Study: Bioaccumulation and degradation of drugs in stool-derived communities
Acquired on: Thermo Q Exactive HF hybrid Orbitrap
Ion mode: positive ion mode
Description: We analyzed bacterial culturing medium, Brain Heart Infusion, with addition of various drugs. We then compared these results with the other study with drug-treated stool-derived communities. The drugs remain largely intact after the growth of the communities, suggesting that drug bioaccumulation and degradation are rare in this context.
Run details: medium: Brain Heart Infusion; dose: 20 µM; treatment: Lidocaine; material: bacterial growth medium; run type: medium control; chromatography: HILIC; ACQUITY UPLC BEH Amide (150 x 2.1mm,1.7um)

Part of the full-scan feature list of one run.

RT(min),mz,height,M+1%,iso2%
2.54,300.1920,4.0e5,-,-
2.54,402.1245,4.0e5,-,-
2.54,517.0373,3.4e5,-,-
2.55,148.0346,3.9e6,-,-
2.55,228.0220,2.9e6,-,-
2.55,296.0096,2.6e6,-,-
2.55,499.1778,2.1e6,-,-
2.55,497.2045,1.5e6,28,-
2.55,216.0221,1.3e6,-,-
2.55,277.1136,1.1e6,-,-
2.55,376.1870,9.9e5,-,-
2.55,296.1585,8.0e5,-,-
2.55,284.0096,8.0e5,-,-
2.55,491.2503,7.8e5,-,-
2.55,382.1957,6.9e5,-,-
2.55,379.0467,6.5e5,-,-
2.55,363.9968,6.4e5,-,-
2.55,263.0979,6.4e5,-,-
2.55,275.0616,5.7e5,-,-
2.55,374.2288,5.6e5,-,-
2.55,340.1847,5.6e5,-,-
2.55,467.1752,5.4e5,-,-
2.55,338.1692,5.3e5,-,-
2.55,331.0856,4.3e5,-,-
2.55,192.0244,4.0e5,-,-
2.55,187.1133,3.8e5,-,-
2.55,577.2269,3.4e5,-,-
2.55,265.0595,3.3e5,-,-
2.56,475.2225,2.8e6,26,-
2.56,311.0591,2.1e6,-,-
2.56,255.1317,1.5e6,-,-
2.56,272.1607,1.3e6,-,-
2.56,279.1340,1.3e6,-,-
2.56,229.1548,1.2e6,-,-
2.56,274.1762,1.1e6,-,-
2.56,318.2024,1.1e6,-,-
2.56,249.0848,1.0e6,-,-
2.56,393.0260,8.9e5,-,-
2.56,372.1767,8.9e5,-,-
2.56,380.1431,8.8e5,-,-
2.56,271.0403,8.2e5,-,-
2.56,330.1403,7.8e5,-,-
2.56,299.0593,5.8e5,-,-
2.56,304.1245,5.7e5,-,-
2.56,461.0137,5.6e5,-,-
2.56,398.1277,5.2e5,-,-
2.56,434.2453,5.1e5,-,-
2.56,373.1592,5.0e5,-,-
2.56,215.0405,4.7e5,-,-
2.56,384.1121,4.4e5,-,-
2.56,648.2625,4.4e5,-,-
2.56,350.1324,3.5e5,-,-
2.56,290.1089,3.2e5,-,-
2.56,184.0945,3.4e6,-,-
2.56,325.0385,2.7e6,-,-
2.56,221.0956,2.4e6,-,-
2.56,247.0803,2.0e6,14,-
2.56,530.2335,1.8e6,36,-
2.56,84.0812,1.3e6,-,-
2.56,316.1869,1.3e6,-,-
2.56,225.0346,1.3e6,-,-
2.56,186.0874,8.3e5,-,-
2.56,552.2158,7.5e5,-,-
2.56,244.0930,5.7e5,-,-
2.56,536.2691,5.0e5,-,-
2.56,169.9859,3.8e5,-,-
2.56,171.1129,3.7e5,-,-
2.56,324.0592,3.5e5,-,-
2.57,69.0340,4.3e6,-,-
2.57,354.0773,3.4e6,-,-
2.57,205.0684,2.9e6,-,-
2.57,199.1079,2.2e6,-,-
2.57,303.0565,2.2e6,-,-
2.57,227.1028,2.1e6,-,-
2.57,626.2799,1.9e6,32,-
2.57,167.0816,1.9e6,-,-
2.57,360.2132,1.8e6,-,-
2.57,514.2878,1.6e6,-,-
2.57,501.2194,1.2e6,-,-
2.57,571.2727,1.1e6,-,-
2.57,138.0526,1.0e6,-,-
2.57,231.0978,9.9e5,-,-
2.57,445.1929,9.9e5,-,-
2.57,68.0500,9.8e5,-,-
2.57,402.2348,8.5e5,-,-
2.57,593.2549,7.7e5,-,-
2.57,126.0221,7.4e5,-,-
2.57,258.1088,7.2e5,-,-
2.57,173.0922,7.0e5,-,-
2.57,523.2018,6.3e5,-,-
2.57,348.1592,6.0e5,-,-
2.57,143.1180,6.0e5,-,-
2.57,429.1980,5.2e5,-,-
2.57,80.0500,5.0e5,-,-
2.57,328.1506,4.9e5,-,-
2.57,375.1874,4.9e5,-,-
2.57,597.2895,4.2e5,-,-
2.57,302.1347,3.3e5,-,-
2.57,443.2504,3.3e5,-,-
2.58,288.1068,4.0e6,-,-
2.58,316.1368,3.1e6,-,-
2.58,371.2291,2.7e6,-,-
2.58,433.2424,2.4e6,-,-
2.58,101.0601,2.4e6,-,-
2.58,100.0760,2.3e6,-,-
2.58,358.1611,1.9e6,-,-
2.58,274.0913,1.5e6,-,-
2.58,365.1801,1.3e6,-,-
2.58,553.3345,1.2e6,26,-
2.58,628.3298,1.1e6,-,-
2.58,209.0923,9.6e5,-,-
2.58,326.1693,9.3e5,-,-
2.58,518.2459,9.2e5,-,-
2.58,245.1499,9.2e5,-,-
2.58,243.0775,7.5e5,-,-
2.58,418.1457,7.3e5,-,-
2.58,153.0660,7.0e5,-,-
2.58,431.1882,6.6e5,-,-
2.58,244.0796,6.4e5,-,-
2.58,356.1798,6.0e5,-,-
2.58,358.1975,5.8e5,-,-
2.58,197.0534,5.1e5,-,-
2.58,273.0882,4.8e5,-,-
2.58,344.1454,4.2e5,-,-
2.58,212.0919,4.1e5,-,-
2.58,280.0906,3.5e5,-,-
2.58,389.2403,3.3e5,-,-
2.58,186.1489,3.3e5,-,-
2.58,225.0983,4.2e6,-,-
2.58,312.1532,3.7e6,-,-
2.58,229.1185,2.6e6,10,-
2.58,327.1164,1.8e6,-,-
2.58,379.1954,1.3e6,-,-
2.58,359.2292,1.1e6,-,-
2.58,275.1004,9.7e5,-,-
2.58,326.1822,9.6e5,-,-
2.58,499.2197,9.5e5,-,-
2.58,381.2115,8.6e5,-,-
2.58,462.2338,7.4e5,-,-
2.58,477.2376,7.3e5,-,-
2.58,510.2328,7.1e5,-,-
2.58,575.3163,6.7e5,-,-
2.58,405.2123,6.1e5,-,-
2.58,383.2291,4.5e5,-,-
2.58,211.0692,4.5e5,-,-
2.58,647.3875,4.1e5,-,-
2.58,224.0916,3.8e5,-,-
2.58,447.2263,3.8e5,-,-
2.58,208.1809,3.4e5,-,-
2.59,706.3750,4.5e6,30,-
2.59,252.1092,4.2e6,-,-
2.59,356.1454,3.6e6,15,-
2.59,295.1291,2.7e6,-,-
2.59,281.0744,2.3e6,-,-
2.59,728.3051,2.2e6,44,-
2.59,130.0500,2.2e6,-,-
2.59,354.1645,2.0e6,-,-
2.59,607.3067,1.6e6,-,-
2.59,325.1486,1.5e6,-,-
2.59,378.1272,1.5e6,-,-
2.59,557.8187,1.4e6,66,-
2.59,236.9984,1.3e6,-,-
2.59,276.1445,1.3e6,-,-
2.59,198.0975,1.2e6,-,-
2.59,368.1800,1.2e6,-,-
2.59,342.1641,9.9e5,-,-
2.59,421.2558,8.1e5,-,-
2.59,561.2860,7.7e5,-,-
2.59,281.1133,7.2e5,-,-
2.59,463.2171,6.8e5,-,-
2.59,452.2485,6.4e5,-,-
2.59,352.1120,6.0e5,-,-
2.59,324.1553,5.4e5,-,-
2.59,422.2140,5.4e5,-,-
2.59,280.1295,5.0e5,-,-
2.59,367.1957,4.9e5,-,-
2.59,353.1801,4.8e5,-,-
2.59,160.0969,4.5e5,-,-
2.59,273.1448,4.4e5,-,-
2.59,451.2174,4.2e5,-,-
2.59,162.0762,4.2e5,-,-
2.59,552.2779,3.4e5,-,-
2.60,253.1185,4.5e6,12,-
2.60,488.2511,4.1e6,32,-
2.60,346.1975,3.2e6,17,-
2.60,329.1819,2.4e6,17,-
2.60,148.0969,2.3e6,-,-
2.60,690.3440,2.3e6,34,-
2.60,310.1761,1.8e6,-,-
2.60,330.1662,1.6e6,-,-
2.60,213.1234,1.5e6,-,-
2.60,330.1297,1.4e6,-,-
2.60,430.2666,1.2e6,-,-
2.60,395.2030,1.1e6,-,-
2.60,291.1551,1.1e6,-,-
2.60,217.1184,9.7e5,-,-
2.60,218.1136,9.1e5,-,-
2.60,334.1974,9.0e5,-,-
2.60,472.2052,8.4e5,-,-
2.60,132.0769,7.8e5,-,-
2.60,479.2980,7.7e5,-,-
2.60,401.2396,6.3e5,-,-
2.60,174.0875,6.3e5,-,-
2.60,148.0605,5.9e5,-,-
2.60,377.1920,5.7e5,-,-
2.60,380.1813,4.8e5,-,-
2.60,329.2184,4.8e5,-,-
2.60,296.1970,4.5e5,-,-
2.60,180.0867,4.3e5,-,-
2.60,229.1296,4.1e5,-,-
2.60,277.1034,3.9e5,-,-
2.60,281.1610,3.7e5,-,-
2.60,413.2028,3.3e5,-,-
2.60,134.0813,4.5e6,-,-
2.60,79.0217,4.5e6,-,-
2.60,207.0799,3.8e6,-,-
2.60,303.1663,3.8e6,12,-
2.60,251.1061,2.7e6,-,-
2.60,345.2133,1.9e6,-,-
2.60,102.0553,1.6e6,-,-
2.60,447.2595,8.2e5,-,-
2.60,365.1925,7.8e5,-,-
2.60,293.1133,7.1e5,-,-
2.60,429.2345,6.8e5,-,-
2.60,375.2243,6.8e5,-,-
2.60,88.1125,6.7e5,-,-
2.60,333.1561,6.1e5,-,-
2.60,542.2459,6.0e5,-,-
2.60,227.1392,5.9e5,-,-
2.60,111.5896,5.6e5,-,-
2.60,739.4348,5.3e5,-,-
2.60,88.0761,4.6e5,-,-
2.60,284.1607,4.1e5,-,-
2.60,139.0979,4.1e5,-,-
2.60,378.1693,4.1e5,-,-
2.60,322.1431,3.6e5,-,-
2.60,838.1362,3.5e5,-,-
2.61,129.1024,4.3e6,-,-
2.61,454.2663,3.1e6,20,-
2.61,343.1978,2.7e6,-,-
2.61,197.0895,2.5e6,-,-
2.61,190.1074,2.3e6,-,-
2.61,391.1975,1.7e6,-,-
2.61,400.2191,1.4e6,-,-
2.61,664.3279,1.4e6,-,-
2.61,157.0972,1.3e6,-,-
2.61,148.0427,1.2e6,-,-
2.61,776.3462,1.1e6,55,-
2.61,471.1891,1.1e6,-,-
2.61,366.1649,8.7e5,-,-
2.61,337.1609,8.2e5,-,-
2.61,470.3340,7.3e5,-,-
2.61,415.2191,6.8e5,-,-
2.61,339.1651,5.7e5,-,-
2.61,419.2443,5.0e5,-,-
2.61,431.2501,5.0e5,-,-
2.61,557.3300,4.3e5,-,-
2.62,127.0504,3.3e6,-,-
2.62,304.1867,2.8e6,-,-
2.62,351.1763,2.7e6,-,-
2.62,312.1112,2.7e6,13,-
2.62,387.2714,2.4e6,22,-
2.62,578.2492,2.3e6,32,-
2.62,401.2872,2.3e6,-,-
2.62,302.1711,1.8e6,-,-
2.62,373.2083,1.4e6,-,-
2.62,349.2081,1.3e6,-,-
2.62,368.2295,9.9e5,-,-
2.62,594.3250,9.4e5,-,-
2.62,102.1280,8.7e5,-,-
2.62,471.2202,8.3e5,-,-
2.62,413.2392,7.9e5,-,-
2.62,446.2613,6.7e5,-,-
2.62,417.2342,6.4e5,-,-
2.62,176.1048,6.3e5,-,-
2.62,471.2561,6.2e5,-,-
2.62,435.2452,5.6e5,-,-
2.62,405.1802,5.6e5,-,-
2.62,821.3861,5.4e5,-,-
2.62,298.1378,5.4e5,-,-
2.62,417.1922,5.2e5,-,-
2.62,527.3191,5.0e5,-,-
2.62,188.1050,4.7e5,-,-
2.62,210.0761,4.5e5,-,-
2.62,169.0972,4.5e6,9,-
2.62,283.1270,3.7e6,14,-
2.62,603.3139,2.6e6,41,-
2.62,385.2196,2.5e6,-,-
2.62,258.1449,2.2e6,-,-
2.62,407.2289,2.1e6,19,-
2.62,763.9137,1.6e6,78,-
2.62,506.2984,1.4e6,28,-
2.62,285.1445,1.2e6,-,-
2.62,336.1588,1.2e6,-,-
2.62,355.1977,1.1e6,-,-
2.62,447.2447,1.1e6,-,-
2.62,776.4252,1.0e6,-,-
2.62,409.1824,1.0e6,-,-
2.62,632.3229,9.7e5,-,-
2.62,152.0707,8.8e5,-,-
2.62,65.2854,8.7e5,-,-
2.62,366.1777,8.4e5,-,-
2.62,477.2193,8.0e5,-,-
2.62,112.0997,7.6e5,-,-
2.62,568.2726,7.1e5,-,-
2.62,288.1192,6.2e5,-,-
2.62,240.1343,6.2e5,-,-
2.62,65.2865,6.2e5,-,-
2.62,785.4400,5.9e5,-,-
2.62,513.3032,5.8e5,-,-
2.62,459.2451,5.4e5,-,-
2.62,435.2715,5.4e5,-,-
2.62,310.1397,4.9e5,-,-
2.62,122.0814,4.6e5,-,-
2.62,272.1243,4.3e5,-,-
2.62,231.1704,3.9e5,-,-
2.63,79.0217,4.7e6,-,-
2.63,856.4413,3.8e6,41,15
2.63,247.1403,2.3e6,-,-
2.63,408.1980,7.6e5,-,-
2.63,878.4228,7.3e5,-,-
2.63,329.1455,6.5e5,-,-
2.63,314.1347,6.4e5,-,-
2.63,520.2979,6.3e5,-,-
2.63,256.1293,6.2e5,-,-
2.63,663.3831,4.1e5,-,-
2.63,360.1401,4.0e5,-,-
2.63,376.1538,3.6e5,-,-
2.63,550.3080,3.5e5,-,-
2.63,272.1355,3.4e5,-,-
2.63,181.0608,3.4e5,-,-
2.64,290.1711,4.4e6,-,-
2.64,279.1375,4.1e6,-,-
2.64,303.1453,3.6e6,-,-
2.64,277.0854,3.4e6,13,-
2.64,578.2854,2.5e6,31,-
2.64,239.1502,9.2e5,-,-
2.64,761.4364,8.9e5,99,-
2.64,518.2461,8.4e5,-,-
2.64,265.1219,6.5e5,-,-
2.64,145.0972,5.0e5,-,-
2.64,484.3245,4.9e5,-,-
2.64,848.9289,4.5e5,53,-
2.64,600.2673,4.4e5,-,-
2.64,289.1871,4.3e5,-,-
2.64,444.2092,4.1e5,-,-
2.64,171.1129,3.7e5,-,-
2.64,288.1665,3.5e5,-,-
2.64,498.2926,3.5e5,-,-
2.64,436.2167,1.6e6,-,-
2.64,280.0906,1.4e6,-,-
2.64,171.0765,8.2e5,-,-
2.64,393.2496,7.2e5,-,-
2.64,341.1823,7.0e5,-,-
2.64,280.1295,6.3e5,-,-
2.64,228.0979,5.0e5,-,-
2.64,535.2513,5.0e5,-,-
2.64,352.1512,3.5e5,-,-
2.65,237.0904,3.5e6,-,-
2.65,366.2137,3.5e6,-,-
2.65,337.6790,2.2e6,29,-
2.65,282.1425,1.6e6,-,-
2.65,310.1675,1.4e6,39,-
2.65,194.1652,1.1e6,-,-
2.65,447.2274,9.8e5,-,-
2.65,433.1931,9.8e5,-,-
2.65,74.9268,8.4e5,-,-
2.65,340.1984,5.5e5,-,-
2.65,507.2120,4.8e5,-,-
2.65,400.1978,4.6e5,-,-
2.65,74.9282,4.5e5,-,-
2.65,65.0405,4.5e5,-,-
2.65,385.0735,4.4e5,-,-
2.65,355.1613,4.2e5,-,-
2.65,114.1028,4.1e5,-,-
2.65,465.2017,3.9e5,-,-
2.65,320.1241,3.8e5,-,-
2.65,211.1055,3.3e5,-,-
2.66,440.2506,4.5e6,20,-
2.66,239.1026,4.4e6,11,-
2.66,276.1555,4.2e6,-,-
2.66,347.1563,1.8e6,-,-
2.66,528.2660,1.7e6,-,-
2.66,504.2462,1.6e6,26,-
2.66,198.0736,1.0e6,-,-
2.66,216.0979,9.4e5,-,-
2.66,259.1289,8.9e5,-,-
2.66,104.5818,8.6e5,-,-
2.66,201.1234,8.4e5,-,-
2.66,445.2293,7.5e5,-,-
2.66,147.0763,7.3e5,-,-
2.66,265.0585,6.1e5,-,-
2.66,65.0394,6.1e5,-,-
2.66,227.1016,5.6e5,-,-
2.66,519.3143,5.2e5,-,-
2.66,849.4301,5.2e5,-,-
2.66,177.0885,4.8e5,-,-
2.66,547.2516,4.6e5,-,-
2.66,466.2066,4.5e5,-,-
2.66,168.5850,4.3e5,-,-
